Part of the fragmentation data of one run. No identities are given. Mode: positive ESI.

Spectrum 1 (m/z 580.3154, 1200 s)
strong (>30%): 263.074 127.035 109.030 101.021 97.024
medium (5-30%): 578.387 453.328 280.100 119.032 115.038

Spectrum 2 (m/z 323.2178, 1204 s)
strong (>30%): 323.217
medium (5-30%): 280.145
weak (<5%): 291.714 283.146 267.226 167.064 117.068 116.057 105.064 97.065

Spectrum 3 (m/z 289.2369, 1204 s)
strong (>30%): 285.146 163.172 149.133 135.112 97.055 96.078 95.081 93.061 91.049 83.077

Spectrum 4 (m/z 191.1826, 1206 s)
strong (>30%): 121.098 119.086 109.095 106.073 105.067 103.054 95.071 92.049 91.055
medium (5-30%): 137.132

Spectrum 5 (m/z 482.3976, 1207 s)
strong (>30%): 482.397 380.329
medium (5-30%): 381.333 98.093
weak (<5%): 382.326 109.100 99.091

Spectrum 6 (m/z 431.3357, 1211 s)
strong (>30%): 429.297 416.270 414.266 412.285 396.286 362.208 275.199 267.262 124.069 97.056

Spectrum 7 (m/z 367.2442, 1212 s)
strong (>30%): 367.243
medium (5-30%): 307.225
weak (<5%): 365.331 365.235 308.225 305.202 131.081

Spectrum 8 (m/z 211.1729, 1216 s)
strong (>30%): 153.123 125.093 115.056 114.091 109.096 96.096 95.081 94.060 93.060
medium (5-30%): 108.036

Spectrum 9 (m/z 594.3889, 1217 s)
strong (>30%): 297.277 101.021
medium (5-30%): 298.283 283.172 279.266 263.077 109.023
weak (<5%): 594.386 145.052 102.024

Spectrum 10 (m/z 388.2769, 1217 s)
strong (>30%): 120.077
medium (5-30%): 354.321 353.311 351.283 341.089 337.261 273.150 265.227 107.085 103.048

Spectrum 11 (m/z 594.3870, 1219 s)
strong (>30%): 298.280 297.278 101.020
medium (5-30%): 289.205 280.267 279.269 263.074 145.048 109.028 97.023

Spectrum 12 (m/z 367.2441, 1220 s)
strong (>30%): 367.243
medium (5-30%): 365.228 307.225
weak (<5%): 347.116 329.094 324.095 308.223 305.204 301.101 91.048

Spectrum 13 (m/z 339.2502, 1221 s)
strong (>30%): 339.246
medium (5-30%): 337.235
weak (<5%): 324.215 321.141 268.094 252.230 186.001 167.072 121.129 107.082

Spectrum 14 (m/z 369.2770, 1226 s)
strong (>30%): 369.278 367.238
medium (5-30%): 353.285 337.255 329.227 322.280 319.242 307.228 273.184 105.078

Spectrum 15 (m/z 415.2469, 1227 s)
strong (>30%): 415.246
medium (5-30%): 397.268 380.316 333.225 302.104 282.210 279.184
weak (<5%): 291.187 129.974 128.063

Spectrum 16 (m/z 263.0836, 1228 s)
strong (>30%): 263.083 140.049
medium (5-30%): 167.063 141.052 115.048 113.039
weak (<5%): 185.088

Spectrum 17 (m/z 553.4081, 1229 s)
strong (>30%): 553.405
weak (<5%): 551.374 521.387 518.310 437.230 356.266 297.194 289.221 283.178 98.061

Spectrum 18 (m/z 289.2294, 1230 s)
strong (>30%): 289.228
medium (5-30%): 135.111 121.097 121.032 111.113 107.025 105.058 98.059 97.100 95.077

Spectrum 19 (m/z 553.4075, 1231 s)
strong (>30%): 553.405
weak (<5%): 551.365 521.402 374.090 371.319 327.197 297.169 294.211 293.205 130.039

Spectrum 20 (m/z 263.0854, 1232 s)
strong (>30%): 263.084 140.049
medium (5-30%): 185.072 181.081 167.068 141.053 130.059 116.045 113.038
weak (<5%): 146.110

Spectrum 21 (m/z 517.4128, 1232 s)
strong (>30%): 515.306 288.089 270.074 121.096 111.085 109.105 107.088 97.060 95.081 93.061

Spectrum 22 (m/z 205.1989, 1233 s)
strong (>30%): 109.101 107.087 105.062 95.086 91.049
medium (5-30%): 150.176 103.050 97.097 96.082 89.972

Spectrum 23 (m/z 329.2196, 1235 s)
strong (>30%): 329.218 293.236
medium (5-30%): 327.200 309.200 275.216 177.115 158.098 111.112 109.103 95.078

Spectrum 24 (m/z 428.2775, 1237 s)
strong (>30%): 428.275 392.262
medium (5-30%): 426.286 410.273 408.258 393.263 126.035 99.020
weak (<5%): 308.159

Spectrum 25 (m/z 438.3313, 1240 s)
strong (>30%): 436.301 385.276
medium (5-30%): 403.267 401.329 386.280 384.333 383.324 369.281 367.296 135.117

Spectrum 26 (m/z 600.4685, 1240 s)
strong (>30%): 600.471 566.427 565.432
medium (5-30%): 598.449 597.417 583.459 371.220 327.207 283.275 281.198

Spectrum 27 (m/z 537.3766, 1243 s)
strong (>30%): 537.374
medium (5-30%): 355.264 279.189
weak (<5%): 535.361 499.299 356.267 293.212 281.175 280.196 265.176

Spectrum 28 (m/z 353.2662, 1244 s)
strong (>30%): 319.229 283.243 261.188
medium (5-30%): 335.196 320.237 305.202 301.234 291.035 117.063 95.085

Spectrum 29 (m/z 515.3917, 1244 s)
strong (>30%): 479.377 295.222 275.213 271.036 168.117 161.131 125.104 105.070 97.093 95.072

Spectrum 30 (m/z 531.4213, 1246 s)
strong (>30%): 529.425 317.175 275.210 241.180 121.104 109.105 107.084 105.072 93.061
medium (5-30%): 122.100

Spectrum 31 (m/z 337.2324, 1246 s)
strong (>30%): 337.235 335.216
medium (5-30%): 301.182
weak (<5%): 315.122 307.047 305.033 282.250 276.205 109.096 98.002

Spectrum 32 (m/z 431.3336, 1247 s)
strong (>30%): 429.287 413.269 393.258 345.269 133.098 121.101 119.080 109.103 107.081 101.055

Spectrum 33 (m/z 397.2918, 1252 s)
strong (>30%): 397.290
medium (5-30%): 381.324 380.313
weak (<5%): 395.284 343.720 326.255 123.080 109.062 107.081 91.056

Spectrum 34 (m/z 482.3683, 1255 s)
strong (>30%): 465.344 309.234 157.124 117.087
medium (5-30%): 480.328 399.268 339.237 338.120 335.207 115.076

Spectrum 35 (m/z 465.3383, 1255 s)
strong (>30%): 415.321 413.300 411.288 397.312 395.291 298.231 110.059
medium (5-30%): 414.313 313.217 105.070

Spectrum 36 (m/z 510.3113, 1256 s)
strong (>30%): 414.297 299.260
medium (5-30%): 508.374 492.254 477.241 415.309 352.283 300.253 99.051 96.075

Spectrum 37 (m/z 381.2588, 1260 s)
strong (>30%): 381.257
medium (5-30%): 379.251 279.191 105.070
weak (<5%): 365.292 363.273 362.245 345.268 145.098 123.114

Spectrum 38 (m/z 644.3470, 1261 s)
strong (>30%): 644.339 642.480 641.486 397.286 365.237 347.230 324.245 281.093 101.026 97.024

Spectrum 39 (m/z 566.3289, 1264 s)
strong (>30%): 263.068 101.020
medium (5-30%): 564.423 531.280 461.085 311.188 285.226 107.075 97.033 85.027

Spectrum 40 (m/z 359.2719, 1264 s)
strong (>30%): 265.223 107.082 105.071 96.082 95.080
medium (5-30%): 308.253 301.238 298.239 283.226 148.110

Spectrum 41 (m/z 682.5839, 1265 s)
strong (>30%): 680.552 438.322 413.267 380.332
medium (5-30%): 437.251 385.301 383.315 381.328 353.253 321.225

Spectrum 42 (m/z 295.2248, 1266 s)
strong (>30%): 277.210 276.215 262.068 261.211 128.058 115.976 111.078 107.134 95.082 93.066

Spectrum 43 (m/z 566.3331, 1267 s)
strong (>30%): 295.224
medium (5-30%): 296.227 119.031 101.019
weak (<5%): 263.073

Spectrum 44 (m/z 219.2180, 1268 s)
strong (>30%): 132.071 105.060 104.053 93.068
medium (5-30%): 110.888

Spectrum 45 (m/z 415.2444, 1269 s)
strong (>30%): 415.243
medium (5-30%): 381.317 380.318 279.193
weak (<5%): 396.254 326.268 302.108 280.192 128.038 121.094

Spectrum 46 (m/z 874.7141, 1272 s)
strong (>30%): 858.667 457.319 443.306 439.353 386.318 385.309 368.317 367.301 366.318 349.282

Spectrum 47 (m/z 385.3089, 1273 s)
strong (>30%): 367.303 366.309 365.316
medium (5-30%): 385.312 383.320 368.314 352.278 350.292 349.286 128.063

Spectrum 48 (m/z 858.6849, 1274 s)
strong (>30%): 843.661 842.648 439.352 438.349 424.297 386.324 369.291 368.299 367.299
medium (5-30%): 603.377

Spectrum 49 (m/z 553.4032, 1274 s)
strong (>30%): 553.401
medium (5-30%): 551.385 295.224
weak (<5%): 551.228 550.361 355.239 297.217 296.227 293.088 281.199

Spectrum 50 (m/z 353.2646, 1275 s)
strong (>30%): 353.264
weak (<5%): 351.234 336.185 335.277 319.233 313.160 295.134 279.203 105.062 104.064

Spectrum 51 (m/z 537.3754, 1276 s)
strong (>30%): 537.374
medium (5-30%): 281.206
weak (<5%): 535.357 383.320 353.260 345.188 282.215 273.231 119.086 112.050

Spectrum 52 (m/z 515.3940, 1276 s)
strong (>30%): 513.301 147.113 133.100 127.068 121.099 109.098 107.085 97.071 91.047
medium (5-30%): 105.073

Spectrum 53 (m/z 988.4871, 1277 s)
strong (>30%): 988.482 731.351 660.389 553.413 507.120 489.136 425.129 264.082 101.017 97.023

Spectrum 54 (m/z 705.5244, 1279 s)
strong (>30%): 375.247
medium (5-30%): 379.242 376.247 353.264 295.262
weak (<5%): 354.277 333.264 270.032

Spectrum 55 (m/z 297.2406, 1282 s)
strong (>30%): 295.121 281.149 277.252 268.088 229.187 119.086 107.083 105.066 95.088 91.051

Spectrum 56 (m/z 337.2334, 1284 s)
strong (>30%): 337.234
weak (<5%): 335.246 332.174 321.176 303.223 297.179 264.113 184.100 104.991 90.044

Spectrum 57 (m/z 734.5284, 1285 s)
strong (>30%): 734.525 717.490
medium (5-30%): 732.526 731.508 718.493 417.261 415.225 406.292 380.262 307.220

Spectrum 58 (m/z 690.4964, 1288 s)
strong (>30%): 690.494 673.473
medium (5-30%): 688.380 674.485 576.375 391.067 387.201 353.228 309.196
weak (<5%): 388.232

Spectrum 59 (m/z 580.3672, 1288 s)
strong (>30%): 325.234 283.262
medium (5-30%): 580.373 373.268 324.217 307.232 284.262 109.021 101.019 99.039

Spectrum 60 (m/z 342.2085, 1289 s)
strong (>30%): 324.206 126.033 107.071 99.023
medium (5-30%): 307.268 283.257 127.040 108.074 101.054 98.008

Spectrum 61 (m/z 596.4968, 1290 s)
strong (>30%): 596.492 380.331 325.231
medium (5-30%): 501.306 414.304 381.321 339.244 326.263 310.199 309.206

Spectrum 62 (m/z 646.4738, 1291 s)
strong (>30%): 646.466 629.440
medium (5-30%): 644.470 631.447 630.439 503.307 459.278 353.209 343.206 309.198

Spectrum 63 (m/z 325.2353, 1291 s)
strong (>30%): 325.231
medium (5-30%): 323.241 306.194 293.283 291.228 275.210 260.083 119.078 105.073 103.063

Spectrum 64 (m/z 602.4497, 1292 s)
strong (>30%): 602.443 585.412
medium (5-30%): 587.407 586.431 460.293 459.276 301.227 270.029 265.209 133.081

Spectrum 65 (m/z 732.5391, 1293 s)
strong (>30%): 732.544 715.519
medium (5-30%): 717.496 716.511 501.319 430.285 407.292 349.249 325.246 117.096

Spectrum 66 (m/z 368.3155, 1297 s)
strong (>30%): 366.256 350.311 335.232 322.310 277.205 132.099 107.084 105.070 95.079
medium (5-30%): 103.053

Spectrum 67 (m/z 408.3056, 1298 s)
strong (>30%): 408.301 406.293 390.305
medium (5-30%): 392.213 391.326 371.702 362.270 347.247 299.252 137.131

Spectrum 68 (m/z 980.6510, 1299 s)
strong (>30%): 503.326 502.321 501.320
medium (5-30%): 543.350 520.325 519.326 504.375 479.342 451.304 418.137

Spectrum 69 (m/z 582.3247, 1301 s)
strong (>30%): 263.080 119.029 101.020 97.023
medium (5-30%): 547.286 317.226 283.272 145.045 127.034 99.046

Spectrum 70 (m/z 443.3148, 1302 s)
strong (>30%): 441.318 426.362 424.302 408.335 384.229 325.077 308.217 307.224 144.040 110.059

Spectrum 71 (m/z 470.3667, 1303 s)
strong (>30%): 468.332 454.342 453.334
medium (5-30%): 452.293 451.290 337.226 327.196 310.188 309.187 130.060

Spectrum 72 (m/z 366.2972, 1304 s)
strong (>30%): 364.268 116.064 105.065
medium (5-30%): 347.011 324.318 293.787 172.081 123.080 114.051 97.097

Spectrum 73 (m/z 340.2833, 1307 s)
strong (>30%): 338.390 338.251 338.091 324.208 321.249 99.019
medium (5-30%): 305.229 126.031 108.092 105.085

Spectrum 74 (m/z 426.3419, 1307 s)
strong (>30%): 424.302 410.323 409.319 375.219 355.262 339.139 313.248 283.180 279.137 112.096

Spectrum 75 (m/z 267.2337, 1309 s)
strong (>30%): 133.100 119.082 109.099 107.083 105.067 95.079 93.064 91.049
medium (5-30%): 111.108 97.068

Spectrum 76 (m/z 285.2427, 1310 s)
strong (>30%): 119.083 109.101 107.084 105.066 95.082 91.050
medium (5-30%): 133.104 123.113 111.109 93.065

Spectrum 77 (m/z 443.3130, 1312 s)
strong (>30%): 353.243 335.227 307.219
medium (5-30%): 424.264 408.336 371.256 354.242 353.348 341.320 96.044

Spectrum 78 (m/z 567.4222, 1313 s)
strong (>30%): 567.419
medium (5-30%): 565.376 267.228
weak (<5%): 515.363 353.246 295.221 291.188 109.107 105.071 97.064

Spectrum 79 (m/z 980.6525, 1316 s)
strong (>30%): 503.329 502.322 501.311
medium (5-30%): 980.656 521.327 520.328 519.333 504.305 371.254
weak (<5%): 496.358

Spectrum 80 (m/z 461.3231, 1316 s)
strong (>30%): 443.325 353.247 335.240
medium (5-30%): 459.257 372.248 371.265 354.256 266.207 109.095 105.070

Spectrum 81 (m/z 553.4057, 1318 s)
strong (>30%): 553.403
medium (5-30%): 551.388
weak (<5%): 501.306

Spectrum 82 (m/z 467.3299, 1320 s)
strong (>30%): 467.333
medium (5-30%): 451.298 307.220
weak (<5%): 465.282 452.323 441.170 436.274 329.203 311.181 259.201

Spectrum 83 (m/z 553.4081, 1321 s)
strong (>30%): 553.403
medium (5-30%): 551.388
weak (<5%): 297.199

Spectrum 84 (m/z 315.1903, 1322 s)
strong (>30%): 313.212 298.204 269.195 266.069 263.209 261.207 119.074 117.070 95.083 95.015

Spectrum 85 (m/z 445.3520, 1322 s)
strong (>30%): 443.297 408.309 353.222 324.245 305.150 125.090 109.096 105.073 97.093 95.085

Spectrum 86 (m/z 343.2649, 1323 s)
strong (>30%): 341.258 105.069 101.056
medium (5-30%): 325.195 309.225 283.269 137.130 109.027 107.076 97.100

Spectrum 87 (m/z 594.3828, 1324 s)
strong (>30%): 297.273 101.020
medium (5-30%): 323.250 298.272 279.253 264.080 127.029 122.104 119.030 109.027

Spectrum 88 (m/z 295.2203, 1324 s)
strong (>30%): 293.132 279.234 278.204 277.218 277.103 272.984 126.096 109.099 105.069 103.063

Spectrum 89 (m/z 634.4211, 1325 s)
strong (>30%): 632.398 601.419 580.362 520.312 452.335 355.287 325.230 307.229 295.221 103.047

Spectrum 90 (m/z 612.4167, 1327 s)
strong (>30%): 610.486 609.437 575.397 564.362 520.322 476.300 339.202 327.193
medium (5-30%): 571.423 133.080

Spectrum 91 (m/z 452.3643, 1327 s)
strong (>30%): 399.326 381.311
medium (5-30%): 417.324 413.265 400.331 383.311 382.326 363.302 119.081 105.076

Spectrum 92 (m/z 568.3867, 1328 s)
strong (>30%): 296.232 295.231
medium (5-30%): 566.371 565.322 552.421 401.221 311.214 282.268 271.245 119.073

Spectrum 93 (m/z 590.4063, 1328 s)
strong (>30%): 317.202
medium (5-30%): 588.363 547.312 503.319 476.293 457.318 415.241 388.256 371.215 297.237

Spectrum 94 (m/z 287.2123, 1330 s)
strong (>30%): 287.213
medium (5-30%): 131.025
weak (<5%): 269.181 157.091 132.026 129.065 117.952 111.080 109.100 107.077

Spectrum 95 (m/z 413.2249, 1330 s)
strong (>30%): 411.272 411.105 397.347 397.253 394.312 327.210 278.189 271.193 221.786 107.081

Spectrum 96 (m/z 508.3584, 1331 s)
strong (>30%): 371.256 353.242
medium (5-30%): 506.279 473.335 456.296 455.307 354.252 277.185 109.099 109.025

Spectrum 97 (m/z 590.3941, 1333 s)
strong (>30%): 564.347 547.331 397.248 355.289 309.197 297.276 289.232 101.021
medium (5-30%): 488.271 476.303

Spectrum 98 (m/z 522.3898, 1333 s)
strong (>30%): 522.383
medium (5-30%): 520.184 344.079 289.083 288.080 270.063
weak (<5%): 520.399 405.119 355.273 327.225

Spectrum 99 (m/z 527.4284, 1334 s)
strong (>30%): 525.303 511.215 489.314 410.214 311.120 297.280 289.215 130.040 111.075 107.074

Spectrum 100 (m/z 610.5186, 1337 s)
strong (>30%): 610.515 380.329
medium (5-30%): 381.329 353.253
weak (<5%): 575.389 382.342 325.240 99.090 98.098

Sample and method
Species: Bacteria (unidentified marine isolate)
Acquired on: micrOTOF-Q II
Run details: medium: A1 liquid medium; insecticidal activity class: C; method: C18 reverse phase, ESI positive, micrOTOF-Q II; extract: ethyl acetate; material: bacterial culture extract
Project: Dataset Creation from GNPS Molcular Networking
